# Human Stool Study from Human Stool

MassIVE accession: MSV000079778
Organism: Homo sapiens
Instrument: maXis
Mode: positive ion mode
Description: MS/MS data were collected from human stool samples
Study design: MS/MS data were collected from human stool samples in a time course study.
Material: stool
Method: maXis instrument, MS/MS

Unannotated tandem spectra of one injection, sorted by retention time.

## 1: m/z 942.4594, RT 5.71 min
137.0638 229
159.0890 412
183.1079 467
242.1495 732
243.1360 337
256.1449 445
260.1614 409
284.1402 224
301.1550 250
330.1472 277
336.2026 306
412.1918 575
539.2334 226
543.2891 881
544.2943 229
545.3007 272
615.3483 248
708.3279 470
729.3854 226
807.4020 999
808.3999 359
876.9300 262

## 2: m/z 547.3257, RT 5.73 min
126.0920 49
180.1047 43
225.1383 41
238.9927 41
239.1505 63
271.1417 102
272.1518 431
273.1558 43
284.1309 45
297.1598 519
298.1665 999
299.1702 228
300.1766 59
379.1881 66
420.2257 54
421.2327 47
422.2443 664
423.2454 249
424.2527 65
425.2540 66
545.3102 104
547.3286 554

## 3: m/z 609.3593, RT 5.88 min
160.0782 94
163.0339 116
169.1046 115
180.1031 202
181.1027 159
287.1349 153
301.1510 142
302.1552 173
303.1674 194
312.0661 127
317.1486 192
319.1623 195
359.1947 403
360.2027 141
361.1780 104
369.1569 93
411.1512 117
484.2792 999
485.2851 330
486.2790 142
488.1454 104
609.3668 711

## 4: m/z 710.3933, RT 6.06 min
116.0703 88
187.1061 122
255.1505 88
280.1414 90
281.1170 108
291.1534 126
293.1333 97
390.1398 91
415.2346 141
459.2179 346
460.2184 141
466.1984 116
566.6163 92
571.3815 98
584.2920 191
585.3064 275
586.3097 132
599.3752 232
624.3134 88
679.1913 91
708.3740 271
710.3890 999

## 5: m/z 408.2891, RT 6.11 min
96.0908 90
133.0684 84
145.1022 98
148.0808 79
162.0660 73
173.0958 77
189.1282 77
199.1499 130
206.0396 103
208.0339 78
208.0652 109
208.9638 86
214.9162 76
223.1243 105
227.0987 73
231.0216 72
238.0594 91
261.0967 72
325.2514 75
353.2444 77
359.2432 75
408.2883 999

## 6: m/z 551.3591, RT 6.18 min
126.0936 45
136.1142 53
166.0843 88
191.0405 69
237.0242 41
255.2102 82
261.0254 45
272.0660 105
299.1748 551
300.1824 999
301.1899 656
302.1922 116
423.0791 231
424.0808 74
424.2563 133
425.2646 237
426.2765 901
427.2780 251
428.2791 62
441.0885 123
549.3426 168
551.3589 469

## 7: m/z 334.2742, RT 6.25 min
70.0362 97
91.0573 149
116.9673 98
146.1002 104
148.0721 94
148.9975 91
151.0402 96
159.0940 113
160.0657 93
175.0366 101
181.0278 107
197.0616 96
221.1652 91
232.0715 101
242.0312 96
242.2116 999
243.2148 115
279.0414 108
285.8797 96
298.1207 113
301.2176 111
334.2726 774

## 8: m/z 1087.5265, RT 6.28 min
155.0702 44
163.0587 78
180.0965 43
228.1570 44
231.2086 56
273.2281 54
274.2252 47
305.1486 82
418.3435 74
441.2024 45
455.1561 44
474.3530 44
478.4182 56
552.2414 97
552.7485 87
557.7922 58
645.9754 44
791.3569 43
938.4052 44
1085.5083 78
1085.6320 46
1087.5249 999

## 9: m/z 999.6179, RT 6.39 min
155.0713 197
159.1145 219
173.1310 292
187.1476 238
191.1753 216
201.1609 400
203.1399 213
203.1803 298
204.1790 202
235.1323 521
391.2968 445
392.3023 207
409.3090 228
419.2947 358
435.2872 251
437.3047 999
438.3123 250
451.2888 256
453.2973 391
455.3151 364
456.3181 197
481.2967 242

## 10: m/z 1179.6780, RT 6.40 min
173.1324 355
187.1508 299
189.1603 267
201.1606 336
233.1505 347
247.1714 287
259.1691 310
391.3007 665
409.3093 533
417.3357 382
419.2945 349
435.2873 494
437.3039 999
438.3076 507
439.3219 295
453.2990 741
455.3114 872
465.2943 281
469.2987 277
471.3114 492
481.2936 488
499.3004 293

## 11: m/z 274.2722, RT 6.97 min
95.0820 96
98.9881 107
104.0750 121
107.0998 104
131.0503 123
137.0683 110
143.0929 113
152.9453 167
184.9017 104
186.9371 96
187.0829 131
201.0532 164
205.1479 102
211.9856 142
214.1385 96
215.0324 98
223.0843 112
227.1163 105
230.2460 121
240.0969 116
256.2631 148
274.2741 999

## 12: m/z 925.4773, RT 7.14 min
105.0344 46
123.0439 48
129.1166 39
136.0742 61
155.0752 69
174.0620 42
272.0683 47
298.0892 46
338.2188 40
471.2201 42
472.2300 66
473.4792 46
495.1269 40
513.4139 47
520.2737 48
534.2861 45
547.2844 39
563.7140 43
588.1752 40
634.4083 41
923.4832 46
925.4781 999
